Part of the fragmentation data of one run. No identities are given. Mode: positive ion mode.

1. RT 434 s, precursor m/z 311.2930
++++ (60-100%): [171.1411 / 177.1659 / 223.2069 / 266.1971 / 293.2798]
+++ (25-60%): [93.0724 / 95.0849 / 107.0891 / 139.1137 / 143.1404 / 147.1161 / 153.1202 / 181.1635 / 185.1550 / 193.1556 / 193.1973 / 195.1781 / 211.2239 / 217.2093 / 247.1072 / 250.1731 / 311.2908]

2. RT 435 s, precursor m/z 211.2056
++++ (60-100%): [83.0857 / 123.1175 / 211.2019]
+++ (25-60%): [85.0996 / 92.0568 / 95.0853 / 97.1027 / 99.0419 / 109.1023 / 110.0267 / 110.1060 / 111.1180 / 128.1511 / 130.0849 / 130.9957 / 135.0797 / 135.1166 / 137.1293 / 138.1352 / 141.1258 / 193.1171 / 193.1530]

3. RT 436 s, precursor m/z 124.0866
++++ (60-100%): [124.0873]
++ (5-25%): [84.0464 / 91.0258 / 100.0337]
+ (0-5%): [98.0650]

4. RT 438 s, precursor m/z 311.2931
++++ (60-100%): [81.0713 / 85.0665 / 99.1231 / 107.0875 / 111.1151 / 139.0715 / 142.1645 / 153.1239 / 153.1572 / 157.1291 / 177.1607 / 195.1809 / 205.1955 / 215.1281 / 219.2152 / 221.1918 / 263.2352 / 288.7040 / 293.2856 / 294.2835 / 309.1721]
+++ (25-60%): [129.0507]

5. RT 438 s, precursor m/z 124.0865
++++ (60-100%): [124.0876]
++ (5-25%): [91.0258]

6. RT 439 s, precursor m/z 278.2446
++++ (60-100%): [278.2448]
++ (5-25%): [93.0725 / 95.0856 / 121.0264 / 149.0233 / 151.1494 / 159.1090 / 162.0617 / 189.1073 / 193.1890 / 205.0791 / 205.1600 / 217.1976 / 221.1179 / 223.1701 / 227.1420 / 233.2257 / 243.1591 / 248.1491 / 249.1586 / 261.2174 / 265.0576]

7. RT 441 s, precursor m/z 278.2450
++++ (60-100%): [149.0223 / 278.2438]
+++ (25-60%): [150.0216 / 158.0850 / 174.1018]
++ (5-25%): [81.0696 / 83.0868 / 131.0845 / 147.1161 / 149.1366 / 161.1342 / 167.0330 / 179.1216 / 213.0976 / 228.1258 / 230.0034 / 236.1526 / 244.1380 / 257.1614 / 265.0608 / 268.1317 / 269.1646]

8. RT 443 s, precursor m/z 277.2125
++++ (60-100%): [277.2123]
++ (5-25%): [139.0785 / 149.0260 / 149.1681 / 161.0963 / 168.0072 / 173.0462 / 174.9659 / 180.9730 / 190.0215 / 207.1324 / 213.1121 / 217.1976 / 231.7434 / 232.1249 / 236.1098 / 242.9930 / 243.9920 / 253.1426 / 261.2231 / 265.1838 / 266.7758]

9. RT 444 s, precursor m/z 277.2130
++++ (60-100%): [277.2121]
+++ (25-60%): [149.0189]
++ (5-25%): [93.0705 / 153.0882 / 159.1140 / 161.1366 / 164.1003 / 166.0928 / 171.0773 / 177.1130 / 187.1466 / 236.1433 / 247.1416 / 254.1478 / 259.0362 / 262.1299 / 266.1526 / 271.3216 / 275.1171]
+ (0-5%): [219.0356 / 256.1103 / 275.1633]

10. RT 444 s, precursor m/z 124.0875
++++ (60-100%): [124.0859]
+ (0-5%): [107.0566]

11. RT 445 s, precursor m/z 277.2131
++++ (60-100%): [277.2130]
+++ (25-60%): [149.0235]
++ (5-25%): [97.0674 / 147.1137 / 149.1001 / 186.1092 / 192.1183 / 197.1328 / 213.1208 / 215.1077 / 221.0913 / 223.0971 / 233.1012 / 236.1067 / 256.0531 / 259.0330 / 259.2314 / 260.1638 / 260.2535 / 261.2178 / 261.2455 / 263.8549]

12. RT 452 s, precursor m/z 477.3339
++++ (60-100%): [477.3331]
++ (5-25%): [251.0455 / 307.1050 / 363.1701]
+ (0-5%): [90.0648 / 97.0694 / 121.0496 / 209.1631 / 267.2671 / 268.2734 / 307.2385 / 419.2342 / 431.3507 / 443.3537 / 457.3632 / 458.3444 / 459.3426 / 461.3561 / 474.3351 / 475.3003 / 475.3109 / 475.3349]

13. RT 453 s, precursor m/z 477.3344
++++ (60-100%): [477.3335]
++ (5-25%): [251.0448 / 307.1111 / 363.1709 / 364.1739 / 419.2295 / 475.2978]
+ (0-5%): [145.1220 / 201.0884 / 207.1382 / 227.1360 / 252.0474 / 289.0657 / 308.1082 / 419.1282 / 423.3547 / 439.3092 / 441.3376 / 445.3602 / 457.3347 / 457.3795 / 475.3735]

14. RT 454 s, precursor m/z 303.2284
++++ (60-100%): [303.2285]
++ (5-25%): [85.1013 / 105.0686 / 109.1028 / 111.1160 / 137.0579 / 144.1102 / 162.0946 / 209.1488 / 223.1269 / 233.2015 / 237.2262 / 244.2374 / 266.2534 / 269.1386 / 269.1745 / 273.0305 / 283.2657 / 287.1470 / 289.7300 / 290.2073 / 301.2844]

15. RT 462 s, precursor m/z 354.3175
++++ (60-100%): [331.3019 / 354.3206]
+++ (25-60%): [96.0866 / 97.0466 / 101.0512 / 139.1156 / 151.1121 / 155.0130 / 196.2100 / 247.2468 / 256.1708 / 263.2449 / 310.6841 / 318.2782 / 330.7842 / 332.3014 / 334.2464 / 335.2852 / 338.3077 / 352.2080]
++ (5-25%): [133.0907 / 251.2641]

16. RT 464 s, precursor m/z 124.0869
++++ (60-100%): [124.0865]
++ (5-25%): [123.0923 / 124.0346 / 124.1321]
+ (0-5%): [124.1476]

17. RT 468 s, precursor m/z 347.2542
++++ (60-100%): [347.2536]
++ (5-25%): [83.0487 / 97.1066 / 112.1199 / 144.0887 / 147.1137 / 149.1292 / 158.9986 / 175.1447 / 207.1381 / 212.0946 / 253.2516 / 254.0686 / 272.2590 / 282.1925 / 289.1176 / 293.2122 / 319.2933 / 328.3064 / 331.2254 / 333.2838 / 345.2209]

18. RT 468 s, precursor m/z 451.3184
++++ (60-100%): [451.3182]
+++ (25-60%): [411.1032]
++ (5-25%): [106.0777 / 127.1471 / 133.0849 / 149.1365 / 193.1171 / 211.2050 / 218.1978 / 240.1151 / 313.3002 / 333.2039 / 339.2810 / 396.0893 / 399.3650 / 405.3328 / 409.2709 / 413.2745 / 433.3326 / 435.3297 / 449.2971 / 449.3611]

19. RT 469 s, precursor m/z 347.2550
++++ (60-100%): [347.2545]
++ (5-25%): [124.0855 / 133.0998 / 139.1090 / 149.0636 / 163.0755 / 190.0105 / 202.1073 / 267.1363 / 282.1257 / 285.2902 / 304.3112 / 306.2736 / 307.2767 / 320.1624 / 326.1792 / 327.3436 / 329.2491 / 331.1096 / 333.1676 / 345.1840 / 345.2408]

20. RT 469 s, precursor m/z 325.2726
++++ (60-100%): [81.0749 / 95.0841 / 111.0845 / 141.1248 / 153.1270 / 167.1038 / 183.1382 / 220.1728 / 271.1677 / 279.2277 / 280.2347 / 284.2961 / 285.2749 / 305.2067 / 308.1975 / 315.2633 / 325.2712]
+++ (25-60%): [123.1180 / 139.1136 / 149.0224 / 163.1162 / 309.2839]

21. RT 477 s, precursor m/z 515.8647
++++ (60-100%): [133.0852 / 166.0910 / 507.3494 / 507.8495]
+++ (25-60%): [89.0597 / 124.0819 / 144.0777 / 177.1132 / 188.1036 / 221.1367 / 254.1402 / 276.1565 / 344.2523 / 395.2233 / 395.7263 / 477.3323 / 508.3569 / 513.3545 / 515.8648]
++ (5-25%): [245.1330 / 265.1674 / 513.8792]

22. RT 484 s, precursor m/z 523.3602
++++ (60-100%): [523.3593]
++ (5-25%): [149.1341 / 253.2148 / 506.3667 / 521.3381]
+ (0-5%): [107.0834 / 158.0775 / 171.1215 / 209.0826 / 211.0911 / 225.1911 / 247.2104 / 270.3143 / 282.1358 / 311.2030 / 315.2940 / 365.2283 / 445.3670 / 483.3026 / 501.3042 / 503.4164 / 507.3653]

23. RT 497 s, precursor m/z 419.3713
++++ (60-100%): [389.0858 / 419.3690]
+++ (25-60%): [107.0689 / 133.0858 / 177.1108 / 195.1244 / 328.0575 / 361.0865 / 390.0892 / 401.3375 / 404.1082]
++ (5-25%): [255.2105 / 269.2850 / 300.0649 / 303.0493 / 329.0625 / 353.3129 / 362.0863 / 386.0978 / 399.3348 / 400.3506 / 417.3363]

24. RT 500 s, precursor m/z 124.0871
++++ (60-100%): [124.0873]
+ (0-5%): [105.9548 / 107.0562]

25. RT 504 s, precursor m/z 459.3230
++++ (60-100%): [459.3220]
++ (5-25%): [123.1182 / 269.2199 / 439.3542 / 440.3564 / 443.3552 / 457.3647]
+ (0-5%): [95.0870 / 97.1046 / 149.1350 / 169.1041 / 171.1110 / 175.1552 / 192.0466 / 208.1579 / 215.1784 / 229.1116 / 245.1547 / 312.2910 / 438.8249 / 440.3192 / 449.8379]

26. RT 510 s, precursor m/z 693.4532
++++ (60-100%): [693.4513]
+++ (25-60%): [691.4446 / 691.5021]
++ (5-25%): [131.0344 / 135.1166 / 157.1065 / 171.1014 / 184.0689 / 227.1268 / 233.0222 / 260.2117 / 266.2531 / 281.0947 / 307.1539 / 342.1948 / 437.2102 / 505.3526 / 506.3439 / 619.5644 / 690.4621 / 690.4794 / 690.9592]

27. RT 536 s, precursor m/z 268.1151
++++ (60-100%): [268.1160]
+++ (25-60%): [101.0590 / 172.0960 / 186.1130 / 208.0950]
++ (5-25%): [87.0471 / 97.1046 / 123.1063 / 149.0903 / 186.1497 / 187.1141 / 194.0769 / 209.0939 / 209.1227 / 217.1505 / 227.1507 / 228.1196 / 249.1434 / 266.1687]
+ (0-5%): [102.0600 / 140.1072 / 186.8067]

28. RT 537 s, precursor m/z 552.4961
++++ (60-100%): [550.5556 / 550.6192]
+++ (25-60%): [549.4481 / 552.4899]
++ (5-25%): [193.0922 / 233.2195 / 263.2330 / 271.3248 / 280.2612 / 281.2674 / 284.3028 / 296.2259 / 298.3437 / 311.2379 / 314.2674 / 419.1393 / 441.2980 / 534.4806 / 535.4479 / 535.4772 / 536.9929 / 550.4506]

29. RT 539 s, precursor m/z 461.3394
++++ (60-100%): [461.3397]
++ (5-25%): [121.1182 / 137.1309 / 149.0637 / 163.1492 / 165.1334 / 222.1952 / 223.0674 / 243.2006 / 273.1487 / 287.2378 / 303.2821 / 337.1129 / 338.7466 / 359.3063 / 379.2665 / 443.3300 / 447.3973 / 448.4139 / 458.2981 / 459.3353 / 459.3916]

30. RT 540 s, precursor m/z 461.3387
++++ (60-100%): [461.3402]
++ (5-25%): [85.1012 / 120.0811 / 135.1211 / 149.1364 / 150.1091 / 172.1032 / 205.1227 / 277.2546 / 348.1784 / 401.3497 / 414.1962 / 418.3295 / 441.3688 / 443.3228 / 444.3785 / 447.4101 / 458.3062 / 459.2473 / 459.2857 / 459.3400 / 459.3831]

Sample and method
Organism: Homo sapiens
Instrument: maXis
Material: skin of right hand
Dataset: Amazon urbanization skin and environmental samples
Keywords: Amazon, skin, environment, urbanization
Repository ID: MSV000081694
